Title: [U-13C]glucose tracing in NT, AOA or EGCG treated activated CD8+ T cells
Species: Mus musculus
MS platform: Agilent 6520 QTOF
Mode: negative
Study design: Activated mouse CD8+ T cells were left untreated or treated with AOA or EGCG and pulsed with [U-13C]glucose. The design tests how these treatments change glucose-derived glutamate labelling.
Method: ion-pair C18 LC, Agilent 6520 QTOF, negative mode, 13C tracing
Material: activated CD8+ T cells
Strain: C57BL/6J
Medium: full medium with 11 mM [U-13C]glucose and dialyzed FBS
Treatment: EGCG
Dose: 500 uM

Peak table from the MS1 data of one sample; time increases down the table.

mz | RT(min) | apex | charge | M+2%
191.067 | 3.79 | 1.6e3 | - | -
255.009 | 3.79 | 1.6e3 | - | -
537.023 | 3.79 | 1.5e3 | - | -
533.020 | 3.79 | 1.4e3 | - | -
479.020 | 3.79 | 1.3e3 | - | -
201.003 | 3.79 | 1.2e3 | - | -
359.009 | 3.79 | 1.7e3 | - | -
347.009 | 3.79 | 1.5e3 | - | -
375.007 | 3.79 | 1.5e3 | - | -
389.006 | 3.79 | 1.4e3 | - | -
191.015 | 3.79 | 1.2e3 | - | -
557.021 | 3.79 | 1.2e3 | - | -
59.014 | 3.79 | 3.0e3 | - | -
401.018 | 3.79 | 1.6e3 | - | -
173.007 | 3.79 | 1.5e3 | - | -
271.005 | 3.79 | 1.2e3 | - | -
103.004 | 3.80 | 3.9e3 | - | -
252.999 | 3.80 | 2.3e3 | - | -
217.014 | 3.80 | 2.2e3 | - | -
433.017 | 3.80 | 1.8e3 | - | -
295.010 | 3.80 | 1.7e3 | - | -
479.014 | 3.80 | 1.5e3 | - | -
371.013 | 3.80 | 1.4e3 | - | -
541.024 | 3.80 | 1.3e3 | - | -
160.060 | 3.80 | 2.2e3 | - | -
389.011 | 3.80 | 1.8e3 | - | -
265.003 | 3.80 | 1.5e3 | - | -
283.008 | 3.80 | 1.5e3 | - | -
259.005 | 3.81 | 2.8e3 | - | -
273.013 | 3.81 | 2.1e3 | - | -
469.016 | 3.81 | 1.8e3 | - | -
191.070 | 3.81 | 1.7e3 | - | -
473.020 | 3.81 | 1.7e3 | - | -
447.015 | 3.81 | 1.5e3 | - | -
182.996 | 3.81 | 1.4e3 | - | -
159.017 | 3.81 | 1.2e3 | - | -
162.067 | 3.81 | 2.1e3 | - | -
217.017 | 3.81 | 1.8e3 | - | -
192.999 | 3.81 | 1.7e3 | - | -
239.004 | 3.81 | 1.4e3 | - | -
229.004 | 3.81 | 1.3e3 | - | -
485.011 | 3.81 | 1.2e3 | 1 | -
357.006 | 3.81 | 1.8e3 | - | -
237.056 | 3.81 | 1.5e3 | - | -
443.012 | 3.81 | 1.3e3 | - | -
257.006 | 3.81 | 1.1e3 | - | -
244.998 | 3.82 | 2.6e3 | - | -
296.995 | 3.82 | 2.2e3 | - | -
325.005 | 3.82 | 1.4e3 | - | -
541.018 | 3.82 | 1.2e3 | - | -
118.017 | 3.82 | 1.1e3 | - | -
339.004 | 3.82 | 1.9e3 | - | -
321.007 | 3.82 | 1.5e3 | - | -
445.015 | 3.82 | 1.5e3 | - | -
105.019 | 3.83 | 3.2e3 | - | -
188.990 | 3.83 | 1.7e3 | - | -
441.011 | 3.83 | 1.6e3 | 1 | -
313.008 | 3.83 | 1.5e3 | - | -
415.015 | 3.83 | 1.5e3 | - | -
393.006 | 3.83 | 1.3e3 | - | -
148.032 | 3.83 | 2.7e3 | - | -
359.004 | 3.83 | 1.8e3 | - | -
463.012 | 3.83 | 1.4e3 | - | -
194.991 | 3.83 | 2.3e3 | - | -
381.011 | 3.83 | 2.1e3 | - | -
497.017 | 3.83 | 1.2e3 | - | -
150.033 | 3.84 | 2.5e3 | - | -
473.012 | 3.84 | 1.3e3 | - | -
261.029 | 3.84 | 1.3e3 | - | -
435.007 | 3.84 | 1.3e3 | 1 | -
140.986 | 3.84 | 1.1e3 | - | -
299.011 | 3.85 | 2.0e3 | - | -
495.020 | 3.85 | 1.7e3 | - | -
359.008 | 3.85 | 1.5e3 | - | -
255.011 | 3.85 | 1.3e3 | - | -
131.028 | 3.85 | 1.2e3 | - | -
393.012 | 3.85 | 1.2e3 | - | -
203.001 | 3.85 | 3.2e3 | - | -
437.013 | 3.85 | 1.7e3 | - | -
481.012 | 3.85 | 1.6e3 | - | -
203.045 | 3.85 | 1.4e3 | - | -
483.019 | 3.85 | 1.3e3 | - | -
297.005 | 3.85 | 1.3e3 | - | -
255.006 | 3.85 | 1.2e3 | - | -
180.998 | 3.85 | 1.2e3 | - | -
277.013 | 3.85 | 2.1e3 | - | -
377.008 | 3.85 | 1.5e3 | 1 | -
151.045 | 3.85 | 1.5e3 | - | -
263.000 | 3.85 | 1.4e3 | - | -
397.014 | 3.85 | 1.4e3 | - | -
581.005 | 3.85 | 1.3e3 | - | -
509.016 | 3.85 | 1.2e3 | - | -
149.036 | 3.86 | 4.1e3 | - | -
307.005 | 3.86 | 1.7e3 | - | -
451.014 | 3.86 | 1.5e3 | 1 | -
369.007 | 3.86 | 1.5e3 | - | -
407.006 | 3.86 | 1.4e3 | - | -
257.005 | 3.86 | 1.3e3 | - | -
477.023 | 3.86 | 1.2e3 | - | -
415.013 | 3.86 | 1.2e3 | - | -
236.058 | 3.86 | 3.4e3 | - | -
150.036 | 3.86 | 2.5e3 | - | -
225.001 | 3.86 | 1.7e3 | - | -
193.006 | 3.86 | 1.6e3 | - | -
385.007 | 3.86 | 1.6e3 | - | -
365.012 | 3.86 | 1.4e3 | - | -
437.019 | 3.86 | 1.3e3 | - | -
433.015 | 3.86 | 1.3e3 | - | -
409.017 | 3.86 | 1.2e3 | - | -
421.011 | 3.87 | 1.6e3 | - | -
423.008 | 3.87 | 1.6e3 | - | -
295.008 | 3.87 | 1.4e3 | - | -
443.013 | 3.87 | 1.1e3 | - | -
403.010 | 3.87 | 1.1e3 | - | -
220.999 | 3.87 | 1.4e3 | - | -
425.013 | 3.87 | 1.3e3 | - | -
487.020 | 3.87 | 1.2e3 | 1 | -
557.022 | 3.87 | 1.2e3 | - | -
447.133 | 3.87 | 2.9e3 | - | -
523.017 | 3.87 | 1.2e3 | - | -
194.993 | 3.88 | 2.2e3 | - | -
279.025 | 3.88 | 1.5e3 | - | -
395.006 | 3.88 | 1.5e3 | - | -
435.012 | 3.88 | 1.3e3 | - | -
501.019 | 3.88 | 1.2e3 | - | -
245.987 | 3.88 | 1.8e3 | - | -
237.059 | 3.88 | 1.8e3 | - | -
467.014 | 3.88 | 1.2e3 | - | -
205.039 | 3.88 | 1.1e3 | - | -
341.008 | 3.89 | 1.5e3 | - | -
71.013 | 3.89 | 1.5e3 | - | -
325.002 | 3.89 | 1.4e3 | - | -
427.015 | 3.89 | 1.2e3 | - | -
491.021 | 3.89 | 1.1e3 | - | -
232.051 | 3.89 | 3.3e3 | - | -
291.014 | 3.89 | 2.2e3 | - | -
333.011 | 3.89 | 1.7e3 | - | -
234.053 | 3.89 | 3.5e3 | - | -
303.005 | 3.89 | 1.4e3 | - | -
327.007 | 3.89 | 1.4e3 | - | -
140.990 | 3.89 | 1.2e3 | - | -
285.003 | 3.90 | 2.0e3 | - | -
116.007 | 3.90 | 1.9e3 | - | -
265.006 | 3.90 | 1.2e3 | - | -
285.126 | 3.90 | 1.1e3 | - | -
279.027 | 3.90 | 1.9e3 | - | -
244.998 | 3.90 | 1.6e3 | - | -
381.008 | 3.90 | 1.5e3 | - | -
393.009 | 3.90 | 1.2e3 | - | -
277.023 | 3.91 | 3.2e3 | - | -
202.999 | 3.91 | 2.6e3 | - | -
351.010 | 3.91 | 1.6e3 | - | -
447.020 | 3.91 | 1.3e3 | - | -
153.001 | 3.91 | 1.3e3 | - | -
295.005 | 3.91 | 1.2e3 | - | -
146.045 | 3.91 | 2.2e3 | - | -
139.006 | 3.91 | 1.7e3 | - | -
241.008 | 3.91 | 1.6e3 | - | -
289.021 | 3.91 | 1.6e3 | - | -
268.998 | 3.91 | 1.4e3 | - | -
453.009 | 3.91 | 1.2e3 | - | -
245.984 | 3.92 | 1.8e3 | - | -
489.015 | 3.92 | 1.1e3 | - | -
423.012 | 3.92 | 1.5e3 | - | -
375.005 | 3.92 | 1.3e3 | - | -
333.006 | 3.92 | 1.2e3 | - | -
218.998 | 3.92 | 1.5e3 | - | -
289.026 | 3.92 | 1.4e3 | - | -
115.047 | 3.93 | 2.0e3 | - | -
203.003 | 3.94 | 1.6e3 | - | -
226.993 | 3.95 | 1.6e3 | - | -
303.001 | 3.95 | 1.1e3 | - | -
119.027 | 3.95 | 1.1e3 | - | -
351.004 | 3.96 | 1.2e3 | - | -
217.991 | 3.96 | 1.5e3 | - | -
307.001 | 3.96 | 1.5e3 | - | -
161.040 | 3.97 | 1.3e3 | - | -
291.023 | 3.97 | 1.3e3 | - | -
218.995 | 3.99 | 1.2e3 | - | -
335.002 | 3.99 | 1.1e3 | - | -
207.008 | 4.00 | 1.2e3 | - | -
301.121 | 4.01 | 3.7e3 | - | -
217.992 | 4.02 | 1.6e3 | - | -
174.040 | 4.02 | 2.3e3 | - | -
280.039 | 4.02 | 2.1e3 | - | -
279.035 | 4.03 | 4.0e3 | - | -
281.037 | 4.03 | 1.7e3 | - | -
276.029 | 4.04 | 3.5e3 | - | -
135.123 | 4.04 | 1.3e3 | - | -
188.039 | 4.05 | 4.2e3 | 1 | -
274.025 | 4.05 | 1.6e3 | - | -
289.020 | 4.05 | 1.4e3 | - | -
245.984 | 4.06 | 1.7e3 | - | -
110.976 | 4.07 | 1.2e3 | - | -
174.037 | 4.08 | 1.3e3 | - | -
171.012 | 4.08 | 2.7e3 | - | -
146.045 | 4.08 | 1.8e3 | - | -
220.990 | 4.09 | 2.3e3 | - | -
194.993 | 4.09 | 1.6e3 | - | -
118.014 | 4.09 | 2.6e3 | - | -
